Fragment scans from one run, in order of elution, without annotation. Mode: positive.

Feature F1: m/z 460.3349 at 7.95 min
mz,intensity
83.0845,64
95.0800,50
109.0996,50
133.0844,45
177.1124,44
267.2654,71
283.2599,89
311.2941,999
312.2963,135
458.2789,41

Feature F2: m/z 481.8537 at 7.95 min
mz,intensity
81.0683,49
117.0926,55
127.0726,55
177.1115,64
188.1034,79
269.2781,46
284.2636,53
288.0662,47
311.0720,53
311.2926,999
312.2990,178
313.2956,52
333.1863,47
463.4019,50

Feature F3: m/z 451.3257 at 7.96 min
mz,intensity
81.0708,67
85.1005,68
87.0435,45
89.0580,328
97.1037,73
109.1001,51
133.0839,358
177.1103,241
178.1175,80
221.1373,74
227.1983,79
311.2937,999
312.2960,257
313.3030,67

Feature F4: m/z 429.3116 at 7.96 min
mz,intensity
89.0581,142
97.0589,48
99.1129,73
109.0997,69
133.0858,202
171.1355,183
177.1104,61
178.1212,48
227.1967,95
267.2691,95
280.9745,48
311.2956,999
312.2963,126
313.3071,68

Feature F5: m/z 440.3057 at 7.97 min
mz,intensity
95.0827,137
101.0732,154
109.1010,179
115.0727,132
125.1282,115
136.0345,120
165.1650,111
168.9739,145
263.1524,158
267.2721,171
307.1614,102
311.2916,999
312.2939,359
438.5060,337

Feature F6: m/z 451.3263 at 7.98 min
mz,intensity
85.0999,84
89.0578,211
95.0823,40
98.9846,47
109.0999,43
133.0838,148
171.1434,86
177.1077,122
311.2940,999
312.2948,234
313.3020,51

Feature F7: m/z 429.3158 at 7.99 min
mz,intensity
83.0854,50
87.0412,58
89.0581,366
95.0860,120
109.0991,52
124.0807,55
133.0872,236
171.1379,109
177.1092,141
221.1325,54
239.1400,50
311.2927,999
312.2951,234
313.3018,68

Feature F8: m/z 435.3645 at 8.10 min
mz,intensity
98.9828,999
116.9919,88
117.0897,52
177.1041,78
178.9983,78
182.1517,81
214.0042,101
267.1741,59
283.2557,185
284.2699,127
289.0419,75
374.3591,59
429.6608,114
433.2983,150

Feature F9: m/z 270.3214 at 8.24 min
mz,intensity
83.0840,799
84.0771,713
85.0995,770
178.0843,713
203.0253,999
213.0538,713
228.1270,856
230.9317,485
251.1971,571

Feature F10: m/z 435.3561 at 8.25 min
mz,intensity
98.9828,999
116.9948,134
212.9980,45
311.2953,165
312.2965,56
433.2932,71

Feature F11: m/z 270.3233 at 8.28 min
mz,intensity
85.1026,804
111.1192,999
151.1440,916
181.1183,555

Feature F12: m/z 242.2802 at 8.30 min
mz,intensity
85.0996,106
179.0776,18
200.0467,25
223.1297,20
242.2831,999

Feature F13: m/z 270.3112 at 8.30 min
mz,intensity
134.0291,35
156.9753,41
187.1172,55
270.3143,999

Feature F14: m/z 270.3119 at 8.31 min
mz,intensity
85.0963,56
87.1198,102
241.0758,46
270.3149,999

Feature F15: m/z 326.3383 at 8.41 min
mz,intensity
84.0793,89
169.1013,29
229.1934,32
284.2937,638
285.1093,35
285.2918,148
285.9718,47
286.3104,66
324.3178,50
326.3408,999

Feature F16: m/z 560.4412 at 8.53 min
mz,intensity
115.1103,51
117.0879,140
175.1313,88
233.1772,48
311.2962,204
557.3840,136
557.4385,999
558.4453,367

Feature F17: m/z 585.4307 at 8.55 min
mz,intensity
87.0411,53
121.1035,62
135.1065,43
137.1355,57
215.1353,38
227.1990,250
275.2695,48
525.4091,40
581.9076,56
582.3633,41
582.4000,84
582.8997,172
583.4222,88
585.4343,999

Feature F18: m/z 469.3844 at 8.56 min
mz,intensity
98.9842,28
121.0958,21
159.1699,25
177.1094,21
187.9485,21
227.0958,28
286.1949,31
348.3692,24
371.2229,24
466.5264,129
467.2981,29
467.3415,97
467.5386,111
469.3886,999

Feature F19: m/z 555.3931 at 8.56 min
mz,intensity
89.0555,64
98.9792,35
135.1012,29
173.1572,29
227.1929,99
228.2047,47
233.1840,36
276.2468,50
280.2612,43
317.2283,39
465.3227,38
465.3537,67
552.4986,38
555.3859,999

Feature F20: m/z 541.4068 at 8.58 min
mz,intensity
87.0427,218
89.0578,87
145.0840,80
229.0634,51
267.2099,51
282.2876,99
283.2668,146
332.1901,58
363.3697,59
401.3173,64
414.4917,55
539.3880,127
539.4350,58
541.4086,999

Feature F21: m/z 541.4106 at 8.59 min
mz,intensity
87.0422,136
117.0887,50
199.1297,41
256.2550,38
283.2751,80
284.2879,35
286.9725,44
300.2818,45
356.0703,35
367.2222,38
378.1125,33
468.8530,38
497.3539,37
541.4069,999

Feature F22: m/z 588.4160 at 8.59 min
mz,intensity
87.0432,78
117.0876,54
227.1987,999
228.2039,137
255.2294,50
585.4362,110
586.4189,51

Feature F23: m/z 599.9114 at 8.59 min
mz,intensity
85.0994,74
87.0409,64
89.0580,77
175.1323,45
199.1702,108
200.1729,58
227.1999,999
228.2011,143
255.2349,146
283.2566,66
323.2043,40
359.2986,41
597.3872,59
597.4395,52

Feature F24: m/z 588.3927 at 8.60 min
mz,intensity
89.0584,47
115.1127,72
199.1686,68
227.1996,999
228.2044,162
311.3052,40
585.4352,98
586.4246,53

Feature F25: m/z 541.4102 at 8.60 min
mz,intensity
87.0403,143
113.0589,81
145.0832,102
171.1374,148
226.1203,100
274.2661,94
283.2776,202
286.9949,94
300.3076,81
319.1383,137
455.9285,86
538.5313,210
539.5678,86
541.4056,999

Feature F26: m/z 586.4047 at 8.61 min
mz,intensity
83.0837,61
89.0579,73
199.1700,41
227.1993,999
228.2038,216
233.2228,43
255.2338,79
345.3500,42
586.4108,82

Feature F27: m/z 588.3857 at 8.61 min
mz,intensity
87.0452,40
133.0789,46
173.1521,50
227.1995,999
228.2048,187
255.2316,47
585.3905,49
585.4383,40
585.9097,159
586.4090,138
588.3862,856

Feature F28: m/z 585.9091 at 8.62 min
mz,intensity
89.0582,43
177.1111,54
183.1725,43
199.1667,88
227.1985,999
228.2010,118
255.2319,58
283.2623,47
345.3473,79
359.2815,51
525.4189,57
582.4037,53
583.4208,66
585.9167,165

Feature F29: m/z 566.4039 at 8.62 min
mz,intensity
89.0584,78
117.0892,52
133.0863,53
183.1716,99
199.1266,51
199.1695,56
227.1504,54
227.2001,999
228.2065,151
255.2317,61
282.2795,111
283.2600,47
309.2797,58
310.3143,81

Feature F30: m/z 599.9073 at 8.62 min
mz,intensity
111.1168,57
117.0876,52
125.1306,53
133.0842,67
168.1014,50
213.9936,56
227.1996,999
228.2106,84
255.2398,99
276.2661,54
287.1506,72
306.2779,53
417.3689,73
597.4243,135

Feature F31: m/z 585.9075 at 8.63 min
mz,intensity
81.0301,49
89.0573,40
95.0862,40
133.0829,65
151.1481,46
193.0625,40
199.1655,86
227.1998,999
228.2040,146
309.2881,42
345.3525,79
403.3956,56
583.4433,68
585.9132,233

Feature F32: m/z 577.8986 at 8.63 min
mz,intensity
95.0862,55
177.1131,47
183.1732,52
199.1682,43
227.2002,819
228.2012,159
339.3255,999
340.3297,247
367.2402,74
400.4066,43
575.4022,49

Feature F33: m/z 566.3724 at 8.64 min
mz,intensity
89.0545,52
227.1992,999
228.2026,96
255.2269,58
282.2740,50
283.2596,63
309.3261,42
310.3127,116
563.8936,104
564.3786,61
566.3752,616

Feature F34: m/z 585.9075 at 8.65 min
mz,intensity
109.1048,156
183.1732,156
227.1972,999
228.2048,274
255.2367,202
283.1863,123
284.8090,123
331.2168,147
343.3318,165
345.3486,141
389.2573,150
466.3932,147
583.3981,160
585.9122,650

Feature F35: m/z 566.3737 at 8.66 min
mz,intensity
133.0866,40
171.1360,41
183.1748,32
188.1447,35
199.1714,53
227.1995,746
228.2016,245
255.2257,52
299.3112,31
310.3080,69
563.8943,105
564.3837,57
566.3724,999

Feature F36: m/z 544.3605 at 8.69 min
mz,intensity
87.0422,70
89.0582,69
111.0594,63
133.0882,79
171.1388,51
177.1247,51
183.1737,62
199.1678,125
227.1982,967
228.2026,190
255.2269,86
283.2623,58
541.4045,94
544.3591,999

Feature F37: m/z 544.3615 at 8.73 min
mz,intensity
117.0870,87
171.1377,112
177.1097,79
181.1543,43
186.1231,77
199.8556,50
215.1432,47
227.2008,171
285.2626,58
362.2220,43
409.2446,54
517.2700,51
541.4183,62
544.3582,999

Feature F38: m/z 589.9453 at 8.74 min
mz,intensity
87.0427,92
115.1098,77
117.0889,101
171.1369,349
173.1497,107
176.1363,92
199.1694,999
227.1994,588
228.1985,111
233.1744,149
255.2311,424
256.2328,98
587.4166,122
588.3900,85

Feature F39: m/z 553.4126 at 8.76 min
mz,intensity
85.1043,32
161.1194,31
224.1751,27
227.1965,31
262.8034,30
282.2772,31
296.2598,36
311.2988,61
360.1435,31
440.0495,29
469.2401,32
550.4687,60
551.5145,43
553.4095,999

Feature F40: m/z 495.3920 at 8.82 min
mz,intensity
80.9903,51
89.0578,44
98.9821,999
151.1483,54
267.1773,78
268.1759,56
285.1824,60
286.2061,44
435.3609,221
457.3398,141
475.3941,51
476.4223,49
493.2770,52

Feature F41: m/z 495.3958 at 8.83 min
mz,intensity
98.9831,999
129.8489,43
155.0178,41
171.1382,98
203.1342,46
267.1747,190
435.3619,93
436.3591,87
447.3956,43
457.3409,101
493.5528,42

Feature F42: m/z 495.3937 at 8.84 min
mz,intensity
98.9826,999
99.1177,57
116.9926,55
133.0882,63
256.2342,88
267.1676,150
419.0385,55
435.3578,211
436.3680,73
457.3591,59
465.3811,63
492.5439,64
493.2284,95
493.5346,63

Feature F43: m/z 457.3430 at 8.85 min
mz,intensity
154.0742,55
171.0083,50
171.1360,73
189.0688,37
226.8274,55
227.1910,89
290.1566,39
295.1891,39
306.7650,57
415.1861,50
423.3685,53
455.2618,48
455.3469,62
457.3463,999

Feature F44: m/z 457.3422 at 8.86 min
mz,intensity
133.0919,30
153.0013,40
167.9973,40
175.0128,40
353.2423,27
405.2260,34
442.3331,44
455.3348,94
457.3451,999

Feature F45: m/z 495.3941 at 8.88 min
mz,intensity
87.0461,71
98.9825,999
113.0615,76
116.9934,132
137.0902,68
267.1719,260
325.1467,56
435.3621,140
437.3235,76
455.3344,73
457.3386,83
466.0390,56
493.2159,56
493.5395,73

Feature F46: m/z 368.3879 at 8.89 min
mz,intensity
95.0457,91
114.0850,43
149.1339,55
151.1394,53
203.8799,60
286.8847,53
327.3189,60
330.2905,79
333.4144,45
366.3674,146
368.3908,999

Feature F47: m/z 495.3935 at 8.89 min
mz,intensity
98.9826,999
99.0785,52
116.0794,46
116.9967,42
166.0730,50
267.1696,123
283.1679,61
346.1929,49
435.3639,265
477.3105,59
493.5487,68

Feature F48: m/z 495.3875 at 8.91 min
mz,intensity
83.0853,45
98.9830,999
111.1155,47
116.9946,44
117.0787,49
267.1732,223
283.1759,62
294.9856,45
319.0859,65
365.1692,41
435.3578,151
436.3446,67
457.3401,80
492.5555,44

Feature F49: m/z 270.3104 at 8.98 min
mz,intensity
97.1014,999
184.8906,838
210.1288,677

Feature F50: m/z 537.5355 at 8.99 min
mz,intensity
81.0706,102
183.9293,108
184.9289,126
198.9092,349
203.1265,108
228.2120,92
281.2990,185
282.2760,999
283.2802,139
299.3096,111
300.2990,92
385.2873,96
459.0457,99
537.5399,546

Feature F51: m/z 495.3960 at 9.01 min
mz,intensity
86.9745,44
98.9824,999
115.0723,49
175.1205,46
177.1140,41
267.1733,160
268.1728,41
396.2598,42
433.4231,46
435.3576,269
437.3547,46
451.2589,41
457.3430,85
493.5310,102

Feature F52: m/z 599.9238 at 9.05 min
mz,intensity
87.0430,110
135.0995,122
177.1106,141
189.1139,116
203.1246,153
227.1995,896
228.2032,213
255.1815,138
255.2310,999
256.2388,132
283.2614,244
323.1552,125
597.4368,244
599.9229,441

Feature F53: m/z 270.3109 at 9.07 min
mz,intensity
77.9242,999
148.0863,696
231.0814,757
268.7892,545

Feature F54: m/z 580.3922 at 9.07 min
mz,intensity
89.0584,98
175.0914,110
215.1507,104
227.2010,728
228.2056,173
255.2319,704
258.2014,107
271.2102,167
280.2644,164
310.3101,185
377.3044,119
537.2399,116
577.9043,116
580.3883,999

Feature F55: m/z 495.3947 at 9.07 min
mz,intensity
86.1037,46
98.9822,999
116.9907,104
133.0868,60
171.1358,47
255.2103,47
255.2277,55
267.1741,254
317.8166,44
435.3667,274
438.3661,44
457.3189,44
493.2350,54
493.5562,59

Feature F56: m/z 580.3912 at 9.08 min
mz,intensity
117.0920,147
161.1178,96
215.1409,183
227.1991,644
255.2342,567
281.2919,104
282.2735,98
283.2604,110
310.3081,132
438.2850,106
577.4451,138
577.9102,177
578.4092,181
580.3856,999

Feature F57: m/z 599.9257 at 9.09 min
mz,intensity
118.0948,167
165.0962,190
177.1213,218
227.1991,999
229.1414,167
237.1899,173
255.2290,859
325.3217,201
433.0086,179
443.2455,184
571.4043,240
577.5248,184
597.4564,374
599.9313,647

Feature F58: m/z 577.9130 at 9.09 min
mz,intensity
81.0293,201
101.0962,185
117.0893,848
133.0847,229
175.1318,999
186.1228,173
215.1468,336
227.1982,540
233.1771,280
244.1650,204
255.2306,446
256.2299,176
575.3765,324
575.4132,270

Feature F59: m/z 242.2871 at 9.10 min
mz,intensity
85.0991,999
99.1180,412
185.0756,188
211.8591,212

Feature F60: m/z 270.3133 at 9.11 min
mz,intensity
85.0980,69
270.3145,999

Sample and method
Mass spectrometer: maXis
Study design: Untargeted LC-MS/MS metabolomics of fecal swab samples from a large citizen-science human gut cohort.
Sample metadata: run type: blank
Data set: AmericanGut3K dataset
